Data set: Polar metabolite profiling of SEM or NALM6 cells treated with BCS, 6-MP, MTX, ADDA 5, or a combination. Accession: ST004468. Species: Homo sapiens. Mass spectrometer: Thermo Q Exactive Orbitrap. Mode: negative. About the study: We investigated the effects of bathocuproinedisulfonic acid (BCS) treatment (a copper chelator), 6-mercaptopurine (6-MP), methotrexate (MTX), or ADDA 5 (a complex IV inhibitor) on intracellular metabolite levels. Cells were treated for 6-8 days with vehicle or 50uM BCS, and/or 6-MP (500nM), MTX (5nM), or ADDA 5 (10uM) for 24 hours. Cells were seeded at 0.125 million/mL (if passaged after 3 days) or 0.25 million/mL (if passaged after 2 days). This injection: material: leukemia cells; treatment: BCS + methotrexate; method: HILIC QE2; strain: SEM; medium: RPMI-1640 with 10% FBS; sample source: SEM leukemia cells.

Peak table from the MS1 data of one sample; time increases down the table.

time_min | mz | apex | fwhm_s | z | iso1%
2.44 | 677.054 | 2.3e5 | 10 | 1 | 23
2.44 | 99.009 | 2.1e5 | 19 | - | -
2.44 | 306.110 | 1.5e5 | 4 | - | -
2.46 | 185.988 | 3.2e5 | 41 | - | -
2.46 | 199.008 | 2.9e5 | 10 | - | -
2.46 | 174.068 | 2.8e5 | 6 | - | -
2.46 | 124.042 | 2.3e5 | 6 | - | -
2.49 | 165.020 | 2.3e5 | 6 | - | -
2.49 | 183.042 | 1.7e5 | 7 | - | -
2.49 | 806.559 | 1.5e5 | 7 | - | -
2.49 | 367.079 | 1.5e5 | 16 | - | -
2.51 | 278.013 | 5.1e5 | 15 | - | -
2.51 | 217.062 | 4.8e5 | 25 | - | -
2.51 | 324.019 | 2.7e5 | 12 | - | -
2.51 | 789.552 | 2.5e5 | 10 | - | -
2.51 | 120.034 | 2.3e5 | 20 | - | -
2.51 | 85.029 | 2.1e5 | 22 | - | -
2.53 | 591.159 | 1.8e6 | 16 | 1 | 28
2.54 | 203.003 | 5.8e5 | 10 | - | -
2.54 | 235.073 | 4.8e5 | 18 | - | -
2.54 | 119.063 | 4.5e5 | 12 | - | -
2.54 | 245.972 | 4.2e5 | 22 | - | -
2.54 | 107.026 | 2.9e5 | 9 | - | -
2.54 | 122.039 | 2.8e5 | 15 | - | -
2.54 | 189.068 | 2.6e5 | 26 | - | -
2.54 | 607.154 | 2.4e5 | 15 | - | -
2.54 | 236.068 | 1.7e5 | 4 | - | -
2.54 | 93.035 | 1.6e5 | 28 | - | -
2.54 | 241.218 | 1.5e5 | 4 | - | -
2.56 | 172.992 | 9.9e5 | 10 | - | -
2.56 | 167.084 | 7.0e5 | 12 | - | -
2.56 | 337.991 | 6.7e5 | 12 | - | -
2.56 | 205.062 | 5.6e5 | 20 | - | -
2.56 | 620.043 | 3.7e5 | 13 | 1 | 36
2.56 | 178.035 | 2.6e5 | 12 | - | -
2.56 | 121.047 | 2.5e5 | 10 | - | -
2.56 | 185.003 | 2.0e5 | 18 | - | -
2.56 | 844.574 | 1.8e5 | 29 | - | -
2.58 | 290.990 | 8.1e5 | 15 | 1 | 11
2.58 | 353.100 | 5.6e5 | 29 | 1 | 22
